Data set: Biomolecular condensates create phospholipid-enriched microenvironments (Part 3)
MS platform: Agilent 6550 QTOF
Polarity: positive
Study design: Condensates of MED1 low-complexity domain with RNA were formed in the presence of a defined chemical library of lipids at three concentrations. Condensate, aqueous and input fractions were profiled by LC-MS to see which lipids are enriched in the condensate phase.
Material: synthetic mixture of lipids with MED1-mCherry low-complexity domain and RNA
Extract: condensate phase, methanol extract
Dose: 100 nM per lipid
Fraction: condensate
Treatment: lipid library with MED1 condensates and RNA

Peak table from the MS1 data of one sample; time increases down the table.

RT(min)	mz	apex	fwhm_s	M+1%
1.65	580.442	2.9e4	4	-
1.65	307.201	2.4e4	7	-
1.65	773.587	2.1e4	7	-
1.65	332.185	1.9e4	5	-
1.65	309.207	1.9e4	7	-
1.65	271.195	1.7e4	6	-
1.65	236.128	1.7e4	7	-
1.65	183.101	1.6e4	7	-
1.65	236.164	1.5e4	8	-
1.65	323.185	1.5e4	8	-
1.65	299.220	1.4e4	7	-
1.65	384.311	1.4e4	7	-
1.65	383.983	1.4e4	7	-
1.65	196.169	1.2e4	6	-
1.65	327.253	1.2e4	6	-
1.65	529.433	1.2e4	4	-
1.65	183.138	1.1e4	4	-
1.65	259.157	1.1e4	6	-
1.65	292.225	1.0e4	5	-
1.65	165.090	1.0e4	6	-
1.65	341.304	1.0e4	5	-
1.65	342.301	1.0e4	7	-
1.65	179.106	9.6e3	6	-
1.65	253.143	9.2e3	4	-
1.65	223.133	9.2e3	4	-
1.65	213.113	8.0e3	4	-
1.66	897.668	4.0e4	4	-
1.66	868.646	3.7e4	4	-
1.66	740.556	2.7e4	5	-
1.66	317.056	2.3e4	9	-
1.66	313.165	1.4e4	6	-
1.66	346.009	1.4e4	7	-
1.66	121.050	1.3e4	8	-
1.66	319.226	1.2e4	6	-
1.66	267.124	8.7e3	6	-
1.68	810.605	4.1e4	3	-
1.68	774.587	2.3e4	6	-
1.68	402.320	1.1e4	6	-
1.68	341.195	9.9e3	5	-
1.71	792.576	4.1e4	11	50
1.71	675.424	2.6e4	7	-
1.71	563.504	2.5e4	9	-
1.71	766.557	2.2e4	13	-
1.71	775.553	2.1e4	6	-
1.71	721.507	1.8e4	20	-
1.73	143.081	1.4e4	28	-
1.75	177.088	2.5e4	51	-
1.75	902.395	2.5e4	26	63
1.75	281.247	2.4e4	44	-
1.75	887.375	1.4e4	19	-
1.76	672.525	2.7e4	5	-
1.80	251.188	3.9e4	17	-
1.80	227.186	3.2e4	4	-
1.80	380.015	2.9e4	6	-
1.80	722.507	2.9e4	5	-
1.85	788.610	3.1e4	7	-
1.85	573.180	2.4e4	6	-
1.85	590.207	2.2e4	5	-
1.86	314.096	1.6e4	27	-
1.88	292.114	3.0e4	27	-
1.88	236.097	1.4e4	29	-
1.90	329.096	2.8e4	31	-
1.90	688.522	2.4e4	9	-
1.90	344.270	1.4e4	13	-
1.91	89.034	2.7e4	54	-
1.91	272.187	1.7e4	19	-
1.93	255.159	3.6e4	23	-
1.93	215.127	1.6e4	27	-
1.93	183.101	1.5e4	36	-
1.93	492.389	1.4e4	12	-
1.93	279.230	1.4e4	31	-
1.93	192.069	1.3e4	5	-
1.93	199.096	1.3e4	32	-
1.93	197.153	1.3e4	33	-
1.93	243.123	1.1e4	37	-
1.93	235.170	1.1e4	32	-
1.93	259.193	1.0e4	9	-
1.93	329.237	1.0e4	21	-
1.95	149.023	4.1e4	21	-
1.95	255.232	3.2e4	26	-
1.95	297.278	2.6e4	33	-
1.95	299.258	2.6e4	52	-
1.95	285.242	2.5e4	32	-
1.95	195.137	2.5e4	31	-
1.95	313.237	2.1e4	46	-
1.95	371.075	2.0e4	9	-
1.95	164.019	1.9e4	11	-
1.95	355.320	1.7e4	41	-
1.95	257.214	1.7e4	18	-
1.95	301.229	1.7e4	6	-
1.95	349.346	1.7e4	41	-
1.95	341.270	1.7e4	27	-
1.95	629.152	1.6e4	9	-
1.95	203.105	1.6e4	24	-
1.95	314.271	1.5e4	39	-
1.95	278.181	1.5e4	33	-
1.95	277.250	1.5e4	24	-
1.95	121.051	1.5e4	36	-
1.95	211.169	1.4e4	25	-
1.95	197.118	1.4e4	24	-
1.95	123.080	1.4e4	30	-
1.95	145.097	1.3e4	17	-
1.95	287.191	1.3e4	21	-
1.95	256.263	1.3e4	7	-
1.95	287.225	1.3e4	33	-
1.95	328.287	1.1e4	35	-
1.95	256.159	1.1e4	16	-
1.95	386.329	1.0e4	31	-
1.95	242.180	1.0e4	17	-
1.96	227.182	4.0e4	26	-
1.96	269.247	3.7e4	24	-
1.96	227.199	3.5e4	24	-
1.96	269.211	3.3e4	36	-
1.96	353.233	3.2e4	42	-
1.96	335.330	3.2e4	19	-
1.96	241.215	3.2e4	29	-
1.96	241.181	2.9e4	70	-
1.96	173.083	2.8e4	23	-
1.96	283.226	2.5e4	47	-
1.96	213.184	2.4e4	34	-
1.96	283.263	2.4e4	47	-
1.96	213.149	2.4e4	38	-
1.96	273.171	2.3e4	25	-
1.96	279.160	2.3e4	21	-
1.96	149.060	2.3e4	23	-
1.96	327.289	2.2e4	44	-
1.96	291.263	2.2e4	29	-
1.96	285.207	2.1e4	45	-
1.96	257.175	2.1e4	33	-
1.96	325.273	2.0e4	45	-
1.96	370.259	1.9e4	42	-
1.96	243.159	1.9e4	24	-
1.96	313.158	1.8e4	11	-
1.96	229.143	1.8e4	29	-
1.96	171.138	1.7e4	38	-
1.96	246.170	1.6e4	26	-
1.96	111.044	1.6e4	20	-
1.96	421.335	1.6e4	38	-
1.96	199.169	1.5e4	35	-
1.96	211.132	1.5e4	36	-
1.96	199.133	1.4e4	33	-
1.96	286.239	1.4e4	26	-
1.96	169.086	1.4e4	35	-
1.96	243.196	1.4e4	29	-
1.96	253.180	1.4e4	34	-
1.96	109.101	1.3e4	37	-
1.96	258.208	1.3e4	25	-
1.96	254.141	1.3e4	34	-
1.96	232.118	1.3e4	20	-
1.96	216.124	1.3e4	16	-
1.96	239.199	1.3e4	36	-
1.96	225.184	1.2e4	36	-
1.96	473.265	1.2e4	39	-
1.96	275.163	1.2e4	25	-
1.96	185.117	1.2e4	27	-
1.96	232.155	1.2e4	12	-
1.96	137.096	1.2e4	24	-
1.96	338.234	1.2e4	20	-
1.96	289.248	1.1e4	25	-
1.96	269.139	1.1e4	19	-
1.96	370.334	1.1e4	31	-
1.96	256.194	1.1e4	30	-
1.96	346.259	1.1e4	33	-
1.96	195.102	1.0e4	28	-
1.96	706.453	1.0e4	32	-
1.96	256.231	1.0e4	4	-
1.96	179.106	9.9e3	31	-
1.98	165.054	3.7e4	67	-
1.98	227.164	3.5e4	33	-
1.98	255.194	3.3e4	68	-
1.98	313.273	3.0e4	72	-
1.98	297.242	2.9e4	85	-
1.98	391.284	2.8e4	33	37
1.98	271.226	2.3e4	38	-
1.98	299.222	2.1e4	32	-
1.98	432.239	2.0e4	45	-
1.98	263.231	2.0e4	32	-
1.98	309.171	1.9e4	44	-
1.98	267.195	1.9e4	36	-
1.98	311.295	1.9e4	37	-
1.98	342.226	1.9e4	31	-
1.98	167.106	1.8e4	22	-
1.98	253.215	1.8e4	57	-
1.98	236.164	1.8e4	48	-
1.98	327.254	1.7e4	40	-
1.98	181.122	1.7e4	32	-
1.98	339.289	1.7e4	38	-
1.98	259.156	1.6e4	29	-
1.98	249.185	1.5e4	34	-
1.98	161.095	1.5e4	36	-
1.98	127.050	1.5e4	14	-
1.98	267.159	1.5e4	29	-
1.98	307.202	1.4e4	36	-
1.98	155.071	1.4e4	13	-
1.98	249.221	1.4e4	25	-
1.98	300.256	1.4e4	34	-
1.98	219.103	1.3e4	26	-
1.98	255.125	1.3e4	26	-
1.98	266.175	1.3e4	9	-
1.98	227.128	1.2e4	35	-
1.98	372.316	1.2e4	36	-
1.98	220.143	1.2e4	10	-
1.98	302.237	1.2e4	33	-
1.98	363.362	1.2e4	24	-
1.98	353.340	1.1e4	34	-
1.98	369.301	1.1e4	30	-
1.98	327.078	1.1e4	6	-
1.98	322.295	1.1e4	26	-
1.98	309.279	1.0e4	33	-
1.98	241.144	1.0e4	11	-
1.98	273.221	9.8e3	8	-
1.98	583.414	9.5e3	31	-
1.98	219.174	9.4e3	25	-
1.98	270.170	9.4e3	31	-
2.00	271.191	2.3e4	36	-
2.00	239.156	2.0e4	28	-
2.00	416.215	1.6e4	41	-
2.00	267.229	1.5e4	37	-
2.00	329.271	1.5e4	31	-
2.00	325.309	1.5e4	36	-
2.00	217.107	1.5e4	19	-
2.00	355.285	1.4e4	37	-
2.00	354.285	1.4e4	34	-
2.00	357.296	1.3e4	29	-
2.00	165.090	1.3e4	25	-
2.00	254.212	1.3e4	15	-
2.00	374.291	1.0e4	31	-
2.00	298.199	9.3e3	31	-
2.01	311.256	2.4e4	68	-
2.01	323.186	1.9e4	41	-
2.01	265.182	1.6e4	39	-
2.01	453.371	1.5e4	16	-
2.01	301.141	1.4e4	14	-
2.01	330.265	1.3e4	37	-
2.01	135.116	1.2e4	23	-
2.01	281.210	1.1e4	10	-
2.01	265.215	1.1e4	33	-
2.01	305.270	1.1e4	32	-
2.01	399.346	9.8e3	30	-
2.01	397.368	9.5e3	29	-
2.03	207.065	2.9e4	52	-
2.03	371.315	2.8e4	51	-
2.03	309.212	2.6e4	14	-
2.03	230.175	2.4e4	37	-
2.03	341.305	2.4e4	49	-
2.03	223.168	1.7e4	37	-
2.03	346.010	1.5e4	31	-
2.03	585.430	1.5e4	39	-
2.03	342.304	1.3e4	35	-
2.03	353.305	1.2e4	36	-
2.03	332.243	1.0e4	30	-
2.03	427.377	9.9e3	31	-
2.03	367.320	9.5e3	22	-
2.03	367.358	9.0e3	26	-
2.04	276.195	4.2e4	53	-
2.04	312.190	3.8e4	40	-
2.04	186.112	2.0e4	17	-
2.04	328.212	1.6e4	41	-
2.04	89.070	1.5e4	30	-
2.04	383.352	1.2e4	34	-
2.04	209.187	1.2e4	22	-
2.04	385.329	1.0e4	27	-
2.04	204.122	8.7e3	18	-
2.04	414.287	8.6e3	29	-
2.06	381.987	3.9e4	41	-
2.06	254.052	2.7e4	19	-
2.06	367.991	1.4e4	23	-
2.06	643.518	1.1e4	14	-
2.08	262.104	3.1e4	17	-
2.08	369.336	1.5e4	38	-
2.08	383.983	1.5e4	30	-
2.08	536.416	1.3e4	16	-
2.08	181.159	7.9e3	9	-
2.10	212.164	2.8e4	37	-
2.10	794.635	1.9e4	44	-
2.10	934.641	1.8e4	47	65
2.10	832.636	1.6e4	16	-
2.10	186.077	1.4e4	19	-
2.10	569.436	1.1e4	32	-
2.10	356.319	9.9e3	32	-
2.11	218.103	4.2e4	17	-
2.11	170.083	1.1e4	10	-
2.13	187.096	1.9e4	20	-
2.13	287.126	1.0e4	13	-
2.13	808.622	7.6e3	15	-
2.14	250.130	1.6e4	24	-
2.14	600.469	1.6e4	27	-
2.14	732.549	1.3e4	10	-
2.14	166.096	9.6e3	4	-
2.14	604.473	8.5e3	19	-
2.16	904.693	2.7e4	18	-
2.16	818.621	1.6e4	16	-
2.16	728.588	1.5e4	16	-
2.16	258.119	1.1e4	9	-
2.16	700.558	9.5e3	10	-
2.16	344.280	9.4e3	21	-
2.16	281.197	9.1e3	13	-
2.16	381.336	7.7e3	17	-
2.18	202.107	1.5e4	25	-
2.18	302.198	8.4e3	18	-
2.18	155.078	8.0e3	11	-
2.18	157.060	7.8e3	15	-
2.19	319.227	1.1e4	26	-
2.19	461.363	8.7e3	15	-
2.19	230.118	8.0e3	6	-
2.19	181.049	6.2e3	5	-
2.21	905.697	1.5e4	17	-
2.21	359.315	1.5e4	27	-
2.21	687.545	1.3e4	18	-
2.21	221.173	9.4e3	25	-
2.21	317.211	7.9e3	20	-
2.21	412.414	6.5e3	13	-
2.23	168.102	4.3e4	10	-
2.23	224.165	1.6e4	35	-
2.23	194.103	1.1e4	16	-
2.23	402.322	6.5e3	11	-
2.24	440.445	6.9e3	13	-
2.26	122.096	2.0e4	62	-
2.26	284.134	6.9e3	12	-
2.26	295.973	6.6e3	7	-
2.26	256.263	6.5e3	4	-
2.26	228.137	6.2e3	4	-
2.28	111.053	1.8e4	19	-
2.28	125.070	1.6e4	15	-
2.28	369.253	9.3e3	26	-
2.28	318.086	9.3e3	20	-
2.28	922.010	9.2e3	19	-
2.28	233.189	9.0e3	13	-
2.29	772.614	2.1e4	20	-
2.29	249.100	1.2e4	15	-
2.29	259.193	8.1e3	13	-
2.29	417.961	6.4e3	8	-
2.29	228.167	6.1e3	6	-
2.31	790.588	3.2e4	21	44
2.31	313.983	1.4e4	13	-
2.31	644.496	1.4e4	28	-
2.31	141.065	9.6e3	8	-
2.31	731.570	8.9e3	15	-
2.31	580.442	7.9e3	12	-
2.31	71.036	7.2e3	5	-
2.33	172.097	4.1e4	23	-
2.33	550.628	1.2e4	7	-
2.33	35.058	1.1e4	10	-
2.33	280.144	7.7e3	7	-
2.34	346.346	1.8e4	14	-
2.34	174.076	1.5e4	18	-
2.34	152.107	1.2e4	22	-
2.34	374.377	1.2e4	14	-
2.34	372.349	1.0e4	9	-
2.34	402.408	7.2e3	7	-
2.34	496.507	7.1e3	14	-
2.36	290.284	4.1e4	14	-
2.36	304.299	4.1e4	14	26
2.36	196.169	3.3e4	19	19
2.36	318.315	2.9e4	14	-
2.36	209.167	2.9e4	8	-
2.36	234.185	2.4e4	9	-
2.36	208.135	2.3e4	26	-
2.36	331.284	1.2e4	24	-
2.36	196.134	1.1e4	20	-
2.36	376.341	9.1e3	17	-
2.38	538.444	1.5e4	7	-
2.38	543.145	1.4e4	11	-
2.38	344.320	9.2e3	6	-
2.38	64.015	7.8e3	15	-
2.38	261.241	7.2e3	19	-
2.38	232.163	6.5e3	8	-
2.39	521.164	4.0e4	13	25
2.39	210.115	1.9e4	40	-
2.39	778.560	1.4e4	6	-
2.39	154.016	1.3e4	4	-
2.39	262.127	9.5e3	10	-
2.39	752.543	9.3e3	5	-
2.39	507.148	7.8e3	7	-
2.39	155.068	7.7e3	5	-
2.39	362.305	7.3e3	5	-
2.41	764.544	3.8e4	10	49
2.41	749.532	2.7e4	11	51
2.41	182.066	2.6e4	7	-
2.41	502.192	2.5e4	13	28
2.41	738.528	2.5e4	9	40
2.41	240.146	2.4e4	15	-
2.41	797.530	2.0e4	8	53
2.41	480.513	1.9e4	5	-
2.41	747.518	1.8e4	8	45
2.41	245.100	1.7e4	14	-
2.41	288.180	1.6e4	23	-
2.41	512.504	1.5e4	5	-
2.41	519.487	1.4e4	5	-
2.41	721.504	1.4e4	9	70
2.41	222.123	1.3e4	5	-
2.41	260.235	1.2e4	9	-
2.41	508.543	1.2e4	6	-
2.41	288.265	1.2e4	10	-
2.41	530.224	1.1e4	10	-
2.41	212.058	1.0e4	4	-
2.41	190.106	9.8e3	16	-
2.41	348.291	9.8e3	6	-
2.41	205.107	9.3e3	15	-
2.41	840.561	9.1e3	4	-
